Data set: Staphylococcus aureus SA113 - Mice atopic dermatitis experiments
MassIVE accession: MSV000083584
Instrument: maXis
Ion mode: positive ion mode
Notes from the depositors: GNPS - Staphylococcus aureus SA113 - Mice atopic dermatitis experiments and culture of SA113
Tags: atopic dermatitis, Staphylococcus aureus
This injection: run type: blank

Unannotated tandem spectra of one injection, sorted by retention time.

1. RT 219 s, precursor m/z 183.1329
50-100%: 183.1360
10-50%: 159.9683; 165.0952; 120.8642; 177.9755; 141.0898; 166.0883; 141.9645
0-10%: 97.9723; 137.0928

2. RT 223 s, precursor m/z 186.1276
50-100%: 163.1125; 186.1290
10-50%: 181.1251; 145.1014
0-10%: 144.9924; 125.0724; 163.9668; 164.1203

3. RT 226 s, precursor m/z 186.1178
50-100%: 163.1157
10-50%: 181.1282; 163.0926; 127.0753; 164.1167; 149.0155; 103.0598; 169.0818; 170.0668
0-10%: 109.0686; 167.0389; 161.9557; 182.1328; 127.0925; 181.9381; 145.1141; 95.0867; 146.1077; 168.0984; 171.1059; 164.8797; 149.1286

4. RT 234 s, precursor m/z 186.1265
50-100%: 163.1147; 186.1270
10-50%: 181.1275; 145.1031; 164.1152; 169.0686; 75.0297
0-10%: 127.0945; 83.0919; 161.0908; 114.9492; 162.9831; 182.1312; 170.0914; 167.1109; 97.9927; 145.9562

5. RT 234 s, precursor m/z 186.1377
50-100%: 163.1125
10-50%: 181.1245; 128.1010; 164.1093; 146.1076; 101.0636; 109.0672; 127.0864
0-10%: 99.0622; 127.0653; 145.1020; 181.9120; 155.1072; 163.9416; 162.9737; 173.9683; 143.9935; 153.0242

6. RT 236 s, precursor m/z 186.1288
50-100%: 163.1158; 186.1308
10-50%: 181.1263
0-10%: 127.0951; 155.1064; 121.0537; 89.0430; 180.1150; 164.1147; 145.0986; 139.0817; 163.0768; 141.0872; 143.9591; 123.1221; 163.9352; 117.9590; 145.1192

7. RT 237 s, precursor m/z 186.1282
50-100%: 163.1147; 186.1307
10-50%: 181.1233; 164.1164
0-10%: 163.0283; 145.1038; 128.9390; 161.9708; 123.0791; 146.1032; 180.0041; 128.0994; 163.9380; 169.0770; 99.0640; 107.0427

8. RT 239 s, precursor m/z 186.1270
50-100%: 163.1149
10-50%: 127.0940; 164.1184; 181.9505
0-10%: 181.1222; 135.9453; 163.9626; 143.9684; 121.1050; 123.1170; 109.0636; 141.1690; 145.1109; 125.0970; 99.0410; 132.9664; 149.1180; 127.0412; 143.0677; 146.1099; 161.9210; 181.0845

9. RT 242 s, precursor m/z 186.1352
50-100%: 163.1147
10-50%: 127.0941; 181.1265; 145.1048
0-10%: 161.9709; 99.0611; 164.1151; 141.0901; 169.0771; 167.0985; 168.1323; 163.0829; 125.1345; 163.1889; 169.1153; 97.0653

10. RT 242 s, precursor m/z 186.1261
50-100%: 163.1168
10-50%: 145.1056; 181.1233; 164.1132; 167.1024; 165.1144; 169.1256; 127.0923; 109.0994
0-10%: 141.0014; 117.0706; 95.0093; 182.1305; 172.9059

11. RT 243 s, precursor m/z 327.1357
50-100%: 197.0779
10-50%: 165.0926; 179.0658; 155.1138; 127.1098; 284.0743; 237.1137; 196.0696; 139.0786; 290.3508; 182.0894; 309.2061; 298.0912; 197.0316; 325.1636; 325.2009; 195.1562; 263.1641; 165.0573; 107.0847; 137.0127; 114.0848

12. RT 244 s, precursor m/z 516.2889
50-100%: 462.2670; 480.2751
10-50%: 463.2692; 337.2552; 498.2884; 227.1417; 481.2731; 319.2371
0-10%: 199.1525; 482.2698; 185.1355; 211.1518; 227.1743; 281.1920; 327.1525; 464.2806; 408.2268; 463.2262; 514.2687; 328.1599; 241.1904; 137.0974

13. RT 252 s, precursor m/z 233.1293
50-100%: 233.1328
10-50%: 191.0874; 218.1108
0-10%: 217.1484; 117.0732; 178.0788; 179.0888; 216.0838; 204.0701; 92.0546; 203.0854; 141.0679; 171.0213; 157.0538; 91.0551; 189.0668; 206.1127; 192.1005; 231.1177; 218.0872; 217.0523

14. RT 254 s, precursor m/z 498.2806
50-100%: 480.2807
10-50%: 309.2554; 337.2508; 481.2788; 355.2468; 355.2779; 138.0658; 371.1392; 356.2650; 201.1682; 374.3000; 145.1002; 156.0714; 189.0636; 229.1511; 173.1296; 239.1523; 282.1339; 259.0947; 311.2723; 211.1218; 319.2428

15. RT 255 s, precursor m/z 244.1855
50-100%: 226.1815
10-50%: 226.2186; 173.0558
0-10%: 227.1833; 193.1110; 181.1582; 198.1793; 227.0639; 180.0856; 199.1840; 180.1673; 228.0887

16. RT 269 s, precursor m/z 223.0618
50-100%: 207.0354; 198.9827; 199.0188
10-50%: 200.0024; 149.0198; 208.0362; 151.8244; 177.1307; 206.9795; 209.0108; 132.9970

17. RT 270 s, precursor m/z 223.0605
50-100%: 223.0619
10-50%: 207.0316; 191.9573; 137.9655; 190.9975; 209.0110
0-10%: 192.0009; 181.0787; 221.1220; 208.0359; 206.0893

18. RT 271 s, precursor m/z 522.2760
50-100%: 504.2760
10-50%: 486.2573; 487.2669; 397.2695; 464.2827; 505.2813; 148.0036
0-10%: 347.1308; 520.2385; 466.2947; 398.2701; 309.1683; 163.0146; 502.2172; 293.1617; 135.0843; 395.4792; 147.9843; 225.1123; 504.1980; 262.1037; 393.2132

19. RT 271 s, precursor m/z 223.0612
50-100%: 223.0632
10-50%: 207.0353; 181.9299; 209.0077; 181.8943; 147.1073; 204.1481
0-10%: 207.1806; 190.9969; 205.1245; 200.9517; 205.0762

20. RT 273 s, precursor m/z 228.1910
50-100%: 193.1595; 211.1709
10-50%: 95.0837; 109.1048; 151.1475; 212.1749; 175.1486; 211.1430; 123.1108; 176.1498; 147.1225; 213.1527; 121.1044; 129.0913; 174.1081; 97.1063; 128.9485; 137.0931; 119.0818; 127.0793; 155.1055; 111.1179

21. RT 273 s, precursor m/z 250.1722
50-100%: 133.9742; 233.1173

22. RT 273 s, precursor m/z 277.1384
50-100%: 277.1426
10-50%: 253.1140; 99.0488; 155.1067; 275.1710; 241.1454; 260.1701; 253.9479; 236.1992
0-10%: 217.1112; 200.1338; 259.1262

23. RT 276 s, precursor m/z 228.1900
50-100%: 193.1604; 175.1483; 211.1692
10-50%: 95.0846; 109.1022; 97.0996; 137.0948; 129.0908; 212.1713; 194.1584; 127.0764; 99.0462
0-10%: 169.0802; 176.1381; 154.1018; 97.0592; 165.1675; 193.1308; 81.0683; 115.0756; 127.1096; 151.0975

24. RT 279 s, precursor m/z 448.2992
50-100%: 448.3004; 309.2576
10-50%: 430.3031; 373.2769; 337.2486; 355.2662
0-10%: 194.1280; 431.3107; 85.0611; 374.2964; 254.1960; 157.0837; 445.1638; 320.2709; 177.1304; 295.1130; 331.2095; 214.1665; 149.1372; 216.1943; 135.0854; 159.1145

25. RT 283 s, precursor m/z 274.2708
50-100%: 274.2719
0-10%: 101.0580; 245.1257; 102.0920; 255.1570; 159.8649; 255.0538; 115.1249

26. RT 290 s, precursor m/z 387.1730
50-100%: 105.0692
10-50%: 387.1776; 106.0749; 121.0694; 105.0444; 120.0564
0-10%: 197.0886; 131.0850; 122.0706; 119.0469; 93.0741; 268.1331; 315.1589; 267.1260; 129.0520

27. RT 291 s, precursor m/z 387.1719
50-100%: 105.0699
10-50%: 121.0648; 106.0729; 387.1765; 344.2105; 101.0626
0-10%: 105.0249; 95.0863; 122.0650; 186.9495; 292.0625; 117.0551; 309.1808; 281.1045; 335.1913; 271.1316; 268.1233

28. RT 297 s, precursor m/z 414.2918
50-100%: 339.2672; 201.1647
10-50%: 252.1749; 189.1318; 267.1323; 287.1237; 161.1244; 162.1361; 265.1905; 210.1065; 365.1864; 223.1057; 212.0615; 295.2291; 163.1430; 256.2243; 322.2419; 355.2626; 355.1834; 176.1533; 187.1084; 331.2179

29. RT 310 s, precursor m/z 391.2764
50-100%: 373.2747
10-50%: 310.2665; 355.2663; 309.2557; 374.2747; 356.2620; 213.1639; 146.1054; 225.1536
0-10%: 254.1986; 245.1550; 145.1012; 260.1710; 181.0885; 350.9798; 259.1610; 356.2886; 375.9974; 231.2155; 259.0099; 149.0256; 309.2089

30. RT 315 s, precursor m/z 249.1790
50-100%: 249.1799
0-10%: 231.0939; 149.0827; 173.0906; 139.0143

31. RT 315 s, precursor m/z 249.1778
50-100%: 191.0767; 207.1380; 232.0454; 101.0626
10-50%: 207.0511

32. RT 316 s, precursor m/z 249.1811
50-100%: 249.1835
0-10%: 195.1003; 207.1011; 207.0117; 139.0403

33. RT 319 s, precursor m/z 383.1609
50-100%: 383.1597; 253.0988
10-50%: 123.0438; 250.1169; 123.0823; 179.0669; 338.9846; 324.2548; 121.0643; 323.0652; 343.1025; 213.0712; 210.0908; 225.0813; 283.1519; 365.2556; 153.0759; 219.0248; 381.2655; 193.0978; 202.0982; 313.9484

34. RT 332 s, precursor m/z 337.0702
50-100%: 337.0741
10-50%: 277.1413; 308.9092; 181.0880; 209.1211; 178.0831; 279.1275; 265.1814; 189.0418; 109.0631; 225.9901; 208.9781; 217.0391; 277.1201; 193.0886; 335.1814
0-10%: 200.1748; 228.0560; 295.0921; 209.0747; 303.1623; 320.9393

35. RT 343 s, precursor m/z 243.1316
50-100%: 243.1337
10-50%: 207.1422; 226.1808; 111.0828; 138.9830; 225.1279
0-10%: 227.1239; 115.0760

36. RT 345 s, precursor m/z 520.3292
50-100%: 184.0738
0-10%: 503.3398; 185.0865; 245.0801; 502.3372; 337.1100; 104.1096; 258.1113; 459.0174; 404.0515; 483.2114; 106.1122; 502.3596; 167.0746; 229.9252; 331.0182; 518.1882; 504.3629; 417.6903; 459.1457; 440.6750

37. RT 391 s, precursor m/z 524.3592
50-100%: 184.0737; 104.1093
0-10%: 184.0487; 506.3576; 198.0582; 341.3074; 328.9889; 521.2844; 307.1049; 199.0433; 259.1121; 522.2559; 271.1541; 260.8159; 311.2559; 185.0726; 177.0752; 294.1745; 109.0718; 312.1425; 508.4338; 244.9110

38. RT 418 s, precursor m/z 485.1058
50-100%: 485.1124
0-10%: 374.0883; 123.0276; 225.0520; 253.1141; 427.2273; 169.0871; 449.2957; 194.0884; 124.0107; 267.1555; 207.0975; 317.0226; 317.9847; 339.1204; 356.1161; 357.0622

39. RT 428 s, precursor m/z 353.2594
50-100%: 331.3045
10-50%: 332.3016; 349.3325; 313.2959; 351.1406; 330.2583; 239.1210; 131.0894
0-10%: 77.0097; 197.2279; 335.2461; 314.3070; 101.0459; 254.2910; 327.2977; 351.2016; 146.1088; 95.0089; 181.1923; 351.1784; 227.1008; 341.1739

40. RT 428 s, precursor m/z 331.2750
50-100%: 239.2366; 313.2740
10-50%: 109.1023; 314.2833; 313.2331; 240.2406; 101.0629; 257.2535; 224.0969; 311.0546; 195.1366; 329.2423; 295.1869; 256.1138; 190.9414
0-10%: 272.8475; 316.3515

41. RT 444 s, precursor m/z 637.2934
50-100%: 581.2436
10-50%: 393.0846; 525.1776; 337.0271; 582.2413; 469.1198; 239.0407; 526.1829; 295.1163
0-10%: 394.0907; 147.1138; 555.2363; 268.1248; 101.0495; 469.0607; 437.1922; 305.1272; 337.1253; 163.0211; 351.1761; 304.2617; 260.9810

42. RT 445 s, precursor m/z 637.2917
50-100%: 581.2407; 337.0233
10-50%: 393.0863; 525.1816; 582.2491; 239.0504; 526.1729; 167.0832
0-10%: 581.1609; 241.0916; 241.1267; 159.0845; 221.0479; 257.0490; 324.1504; 219.1119; 310.1375; 379.1557; 205.1208; 305.2518; 394.0866; 583.2421

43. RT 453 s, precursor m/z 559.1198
50-100%: 373.1085; 287.0156; 303.0544; 297.0886; 557.2764; 223.0608
10-50%: 372.0933; 122.0692; 301.2106; 324.2200; 359.1737; 192.9977; 500.0299; 209.0370; 267.1220; 379.0913; 372.9683; 461.3240; 224.0492; 262.1065; 356.0651; 215.1679

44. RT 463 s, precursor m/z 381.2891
50-100%: 207.1335; 295.1549; 345.1939; 263.1640; 336.9131; 152.1212; 316.1925; 243.9423; 338.3303
10-50%: 323.1375; 76.8991; 324.1814; 323.1259

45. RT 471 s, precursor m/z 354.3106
50-100%: 331.3020
10-50%: 332.3069; 314.2888
0-10%: 97.1036; 313.2925; 211.2069; 349.3172; 251.2733; 75.0267; 131.0900; 117.0752; 295.2934; 115.0566; 293.0632; 99.0639; 238.1221; 148.0874; 322.9057; 113.0595; 147.0816; 283.2452; 103.0751

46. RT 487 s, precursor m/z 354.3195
50-100%: 331.3021; 354.3192
10-50%: 332.3032; 313.2948
0-10%: 303.2779; 147.0841; 99.0624; 117.0687; 114.0814; 295.2837; 312.3247; 193.0976; 136.0820; 349.3094; 111.1189; 131.0865; 333.2882; 281.0448; 148.0815; 296.1556; 89.0396; 95.0164

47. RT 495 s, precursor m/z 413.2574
50-100%: 301.1374; 273.0482; 119.0833; 195.1781; 211.0966; 107.9621; 271.1538; 285.0313; 391.8009; 222.1312; 295.1548; 171.0013
10-50%: 257.1234; 410.9614; 411.1830; 376.1761; 303.1387

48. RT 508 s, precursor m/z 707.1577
50-100%: 707.1674
0-10%: 373.1024; 357.0691; 372.0956; 430.0859; 225.0473; 620.9716; 101.0973; 654.1382; 431.0884; 369.1788; 446.1170; 285.0166; 300.0577; 191.0260; 369.7870; 117.0922; 266.0322; 665.0679; 283.0192; 317.1033; 486.3625

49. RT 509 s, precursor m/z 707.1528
50-100%: 356.0654; 357.0563; 372.1076; 374.1022; 99.0772; 117.0922; 373.0854; 299.0738; 297.0900; 381.2468
10-50%: 225.0412; 195.1303; 268.9998; 448.1144; 210.0147; 445.1174; 288.9803; 446.1380; 353.2336; 383.8496; 693.4593; 223.0740

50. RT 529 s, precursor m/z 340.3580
50-100%: 340.3571
10-50%: 338.3384; 321.3159
0-10%: 128.1045; 338.1023; 209.0837; 282.1790; 95.0884; 282.2820; 257.2548; 255.1178; 297.3135; 164.1459; 264.1699; 156.1377; 85.0579; 247.2327; 107.0844; 113.0611; 321.2617; 211.0871; 322.3229
